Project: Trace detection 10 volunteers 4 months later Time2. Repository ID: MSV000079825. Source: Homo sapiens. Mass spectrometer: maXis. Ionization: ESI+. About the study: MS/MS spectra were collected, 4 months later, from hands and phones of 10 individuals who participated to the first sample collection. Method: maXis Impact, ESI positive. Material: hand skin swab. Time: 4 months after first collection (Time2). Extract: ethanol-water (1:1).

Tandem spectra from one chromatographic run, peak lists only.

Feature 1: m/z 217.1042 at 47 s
{96.0828, 26};{105.0358, 20};{125.9829, 21};{140.9663, 27};{150.0131, 33};{157.0861, 27};{193.0082, 29};{194.0427, 18};{197.0540, 21};{217.1059, 100}

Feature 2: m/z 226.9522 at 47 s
{143.9581, 100};{161.9697, 61};{163.9336, 72};{184.9683, 54};{185.0665, 54};{186.9564, 87};{204.9686, 53};{209.9765, 54};{220.1089, 57};{221.9731, 54}

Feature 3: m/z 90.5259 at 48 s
{79.0012, 44};{79.0161, 92};{88.0247, 100};{89.0020, 38}

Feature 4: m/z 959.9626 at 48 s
{236.0056, 57};{249.0593, 51};{402.3746, 48};{447.9252, 50};{521.5793, 90};{618.3989, 48};{660.2207, 77};{678.9661, 52};{941.0146, 53};{959.9759, 100}

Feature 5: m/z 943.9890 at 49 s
{365.0075, 22};{415.7947, 27};{434.8963, 23};{442.4829, 24};{451.5084, 27};{482.4658, 28};{602.7362, 24};{719.0896, 27};{940.9634, 25};{943.9851, 100}

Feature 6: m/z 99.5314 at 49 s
{79.0188, 40};{80.9912, 35};{87.0042, 35};{88.0002, 28};{88.0238, 88};{91.0052, 39};{91.0299, 37};{97.0279, 100};{97.9922, 48}

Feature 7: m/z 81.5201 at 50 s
{79.0188, 100};{79.0489, 35};{79.0949, 19}

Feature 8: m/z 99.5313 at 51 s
{79.0170, 100};{88.0208, 29};{91.0242, 35};{97.0332, 21};{97.9962, 39}

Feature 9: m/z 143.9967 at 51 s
{84.9603, 64};{85.0641, 35};{104.0076, 36};{122.0136, 31};{123.0446, 31};{124.9906, 36};{125.0952, 39};{125.9849, 100};{138.9929, 32};{143.9959, 30}

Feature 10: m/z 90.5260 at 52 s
{79.0162, 77};{81.0163, 63};{87.0729, 43};{88.0240, 100};{88.1160, 8}

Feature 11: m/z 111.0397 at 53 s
{79.0153, 100};{88.0040, 83};{88.0217, 80};{91.0264, 92};{96.0164, 77};{97.0286, 83};{99.0115, 67};{100.0202, 90};{102.0345, 69};{111.0398, 95}

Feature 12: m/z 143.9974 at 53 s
{84.9612, 100};{98.1026, 47};{107.0893, 53};{110.9733, 47};{111.0425, 52};{120.9782, 55};{123.0270, 70};{125.9914, 68};{126.0632, 49};{127.0775, 52}

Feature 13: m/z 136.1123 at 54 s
{97.9883, 24};{121.0920, 27};{124.0490, 32};{136.1138, 100}

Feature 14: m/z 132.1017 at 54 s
{86.0951, 81};{112.9909, 80};{113.9643, 69};{115.0396, 83};{116.0708, 100};{122.0158, 61};{132.1047, 98}

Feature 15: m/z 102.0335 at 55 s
{79.0181, 100};{84.9601, 28};{88.0226, 58};{91.0262, 27};{92.0182, 11};{94.0260, 17};{96.9744, 12};{97.0271, 81};{100.0361, 15};{102.0303, 12}

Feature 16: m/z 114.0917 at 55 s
{96.9901, 15};{99.0274, 14};{111.9715, 16};{114.0930, 100}

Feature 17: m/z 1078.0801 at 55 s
{139.0587, 11};{153.0484, 9};{157.0844, 100};{190.1148, 10};{490.9444, 13};{579.9714, 9};{769.2320, 12};{917.7595, 9};{953.0009, 9};{1013.8455, 9}

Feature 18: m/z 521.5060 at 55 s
{232.9126, 42};{257.0437, 59};{337.1093, 63};{388.9746, 47};{442.4789, 45};{459.4898, 45};{498.4868, 100};{507.5158, 48};{510.0037, 42};{513.2949, 44}

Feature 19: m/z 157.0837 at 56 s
{97.0254, 13};{106.9597, 13};{106.9947, 20};{113.0545, 13};{124.9728, 14};{133.8789, 13};{139.0757, 13};{140.0768, 16};{155.0443, 14};{157.0831, 100}

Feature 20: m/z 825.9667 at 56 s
{245.8935, 12};{299.9221, 13};{449.9071, 13};{502.0394, 14};{519.1277, 13};{539.0175, 13};{579.9185, 13};{581.9254, 23};{693.9463, 22};{825.9673, 100}

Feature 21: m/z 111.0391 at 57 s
{79.0135, 69};{88.0038, 68};{88.0206, 77};{97.0077, 58};{97.0304, 100};{99.0155, 70};{100.0281, 41};{106.0314, 63};{109.0134, 37}

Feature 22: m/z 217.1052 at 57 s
{97.1018, 12};{112.0431, 15};{146.9573, 12};{151.9400, 12};{157.0930, 13};{158.9920, 13};{167.0158, 14};{195.0724, 12};{203.1431, 14};{217.1043, 100}

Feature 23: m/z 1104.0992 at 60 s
{123.0404, 24};{181.0813, 18};{183.1006, 100};{183.1268, 23};{185.1181, 20};{265.0860, 24};{565.9755, 19};{614.5403, 18};{670.8802, 19};{746.0497, 19}

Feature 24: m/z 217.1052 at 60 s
{129.0731, 11};{147.0683, 11};{154.9328, 12};{157.0855, 11};{177.9772, 11};{181.0598, 12};{191.0572, 13};{199.1323, 14};{214.0566, 11};{217.1050, 100}

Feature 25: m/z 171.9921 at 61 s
{95.0846, 42};{101.0598, 58};{125.0997, 47};{132.0092, 100};{133.0420, 46};{135.0166, 67};{137.0663, 45};{148.0571, 54};{150.0143, 49};{162.0557, 51}

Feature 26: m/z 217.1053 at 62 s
{112.9867, 10};{126.0011, 11};{134.1299, 11};{150.1275, 11};{157.0911, 11};{158.0823, 13};{172.0297, 11};{172.0819, 12};{199.1394, 12};{217.1065, 100}

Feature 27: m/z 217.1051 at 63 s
{85.0989, 12};{105.0308, 13};{115.0118, 12};{141.0938, 11};{157.0879, 10};{178.0090, 9};{181.0516, 9};{181.0811, 9};{183.0991, 12};{217.1048, 100}

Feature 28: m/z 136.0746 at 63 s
{89.0583, 37};{91.0546, 45};{94.9429, 29};{104.0304, 42};{126.0341, 30};{136.0729, 100}

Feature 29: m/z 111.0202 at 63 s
{79.0182, 57};{88.0189, 37};{91.0254, 100};{97.0155, 39};{97.0285, 50};{99.0135, 56};{100.0309, 48};{109.0196, 34};{109.0383, 51}

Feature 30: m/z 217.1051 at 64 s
{99.1185, 15};{109.1048, 15};{129.0210, 16};{176.0759, 18};{177.0279, 18};{183.0899, 14};{191.0598, 16};{194.9806, 17};{201.1509, 17};{217.1054, 100}

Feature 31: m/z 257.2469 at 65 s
{89.0601, 42};{105.0377, 45};{111.1159, 41};{126.0050, 50};{181.1266, 46};{189.0460, 38};{192.0791, 41};{195.1780, 43};{223.1366, 49};{257.2466, 100}

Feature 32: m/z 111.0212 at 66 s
{79.0153, 79};{88.0208, 100};{90.5254, 43};{99.5114, 54};{99.5326, 46};{100.2531, 13};{107.7019, 22};{108.5193, 55}

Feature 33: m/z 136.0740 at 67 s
{89.9998, 4};{95.0826, 50};{97.9946, 41};{113.0142, 60};{116.0043, 9};{117.0893, 37};{127.0460, 39};{133.0511, 52};{136.0741, 100}

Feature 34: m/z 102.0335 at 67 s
{78.9499, 13};{79.0179, 100};{79.1003, 11};{84.9597, 19};{88.0241, 67};{89.0221, 15};{90.9939, 11};{91.0283, 15};{97.0283, 29};{100.0350, 15}

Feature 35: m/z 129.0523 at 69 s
{105.0378, 62};{115.9723, 51};{118.0044, 100};{118.0455, 65};{124.9686, 52};{129.0528, 76}

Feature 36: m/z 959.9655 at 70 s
{250.2104, 32};{341.9378, 40};{484.9787, 39};{498.4964, 32};{560.9771, 47};{561.0383, 37};{714.0024, 32};{805.5522, 42};{957.9850, 100};{959.9695, 62}

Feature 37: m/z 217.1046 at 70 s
{120.9214, 21};{126.9721, 19};{143.1058, 25};{165.1027, 22};{181.0625, 23};{183.1004, 21};{189.0462, 19};{202.0639, 21};{207.0509, 20};{217.1035, 100}

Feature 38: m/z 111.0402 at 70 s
{79.0180, 66};{84.9485, 78};{88.0269, 100};{89.0189, 75};{91.0300, 85};{97.0097, 64};{97.0274, 70};{100.0361, 69};{102.0343, 70};{106.0396, 72}

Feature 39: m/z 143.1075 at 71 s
{84.9616, 27};{97.9698, 12};{97.9844, 16};{99.9664, 13};{101.9541, 13};{103.0038, 18};{107.0843, 46};{125.0966, 24};{125.9884, 54};{143.1082, 100}

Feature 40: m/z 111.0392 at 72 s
{79.0188, 99};{87.0061, 65};{88.0205, 97};{91.0280, 76};{91.0413, 100};{92.0277, 36};{96.0106, 95};{97.0234, 81};{99.9465, 37};{100.0161, 81}

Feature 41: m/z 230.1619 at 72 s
{84.0447, 71};{113.0629, 60};{118.0864, 56};{119.0921, 55};{123.1131, 66};{132.0978, 54};{170.0516, 53};{182.9876, 100};{213.0821, 70};{214.9251, 60}

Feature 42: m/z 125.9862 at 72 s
{83.0496, 36};{84.9593, 100};{85.9622, 16};{88.9982, 35};{97.9883, 24};{98.9600, 34};{107.9293, 21};{108.9614, 34};{125.9867, 26}

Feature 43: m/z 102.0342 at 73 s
{79.0182, 65};{82.0217, 13};{82.0352, 5};{84.9576, 9};{85.0659, 10};{88.0237, 100};{91.0302, 15};{97.0275, 50};{100.0303, 13};{102.0345, 10}

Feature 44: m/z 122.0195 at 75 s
{82.0154, 50};{82.0280, 41};{84.9602, 73};{88.0228, 100};{93.0404, 32};{100.0340, 64};{102.0337, 71};{105.0703, 31};{109.0362, 30};{119.0377, 57}

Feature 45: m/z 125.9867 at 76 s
{84.9609, 100};{85.0769, 15};{97.0273, 33};{108.0927, 33};{110.0381, 35};{110.1049, 6};{115.0327, 28};{118.9661, 24};{124.0312, 62};{125.9845, 31}

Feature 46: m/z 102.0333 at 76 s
{79.0180, 100};{82.0172, 12};{83.0478, 13};{84.9596, 11};{88.0236, 86};{90.0017, 12};{91.0242, 10};{97.0273, 12};{100.0241, 11};{102.0309, 13}

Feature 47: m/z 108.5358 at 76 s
{88.0282, 100};{89.0076, 97};{98.0179, 94};{106.8959, 9}

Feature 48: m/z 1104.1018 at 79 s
{181.0837, 22};{183.0990, 100};{184.1009, 34};{185.0746, 13};{185.1125, 21};{698.8470, 14};{750.0716, 13};{851.9498, 12};{945.0103, 15};{1046.1832, 14}

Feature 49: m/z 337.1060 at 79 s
{176.0125, 37};{183.0988, 40};{252.9787, 22};{266.1107, 20};{269.0733, 21};{303.1083, 25};{310.8739, 25};{321.2119, 23};{332.2086, 28};{337.1062, 100}

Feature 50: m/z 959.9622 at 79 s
{442.4871, 52};{472.6887, 46};{480.9937, 61};{559.9495, 44};{639.0432, 44};{642.5597, 44};{901.9739, 48};{940.9047, 44};{957.9901, 70};{959.9693, 100}

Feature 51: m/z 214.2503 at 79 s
{115.9614, 42};{123.1109, 42};{125.9891, 79};{151.9399, 41};{162.0455, 42};{183.0576, 46};{189.9995, 48};{197.0286, 46};{197.1180, 41};{214.2533, 100}

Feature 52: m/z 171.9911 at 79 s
{101.0118, 40};{109.0633, 35};{114.0910, 100};{128.0170, 38};{132.0050, 37};{138.0394, 43};{139.0282, 46};{149.0711, 38};{150.0164, 38};{155.1096, 46}

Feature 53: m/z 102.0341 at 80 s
{79.0180, 40};{79.9718, 3};{80.0161, 8};{84.9609, 6};{86.9616, 3};{88.0230, 100};{91.0288, 17};{94.0472, 6};{97.0290, 24};{100.0341, 7}

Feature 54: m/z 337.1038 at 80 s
{139.1104, 28};{164.0813, 30};{183.0981, 37};{223.0934, 39};{233.0888, 31};{251.0642, 38};{275.0744, 31};{310.1411, 33};{313.0983, 31};{337.1055, 100}

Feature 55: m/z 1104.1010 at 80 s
{83.9189, 11};{181.0787, 12};{183.0987, 100};{184.1016, 18};{657.9678, 12};{682.4404, 11};{693.9264, 13};{913.8327, 11};{943.9571, 16};{944.0068, 17}

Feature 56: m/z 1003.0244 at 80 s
{322.9909, 36};{367.3308, 34};{500.8943, 31};{630.9341, 30};{663.1033, 33};{665.5759, 32};{680.9750, 34};{773.3167, 32};{777.9449, 37};{943.9987, 100}

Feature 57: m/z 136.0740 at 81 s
{100.9339, 19};{113.9599, 23};{116.9689, 25};{117.9654, 16};{136.0722, 100}

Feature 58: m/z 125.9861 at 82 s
{81.0773, 42};{84.9611, 100};{102.9675, 36};{104.0305, 58};{106.9392, 31};{109.0675, 46};{111.9968, 44};{115.0610, 51};{124.0114, 41};{125.9828, 38}

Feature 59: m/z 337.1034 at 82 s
{179.0063, 23};{223.0909, 20};{241.9033, 22};{283.2745, 26};{288.9841, 25};{311.1971, 26};{312.1809, 23};{319.2868, 24};{331.2157, 21};{337.1057, 100}

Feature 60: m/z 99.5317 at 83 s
{79.0188, 100};{80.9966, 70};{88.0021, 56};{88.0227, 95};{97.0116, 86};{97.0273, 100}
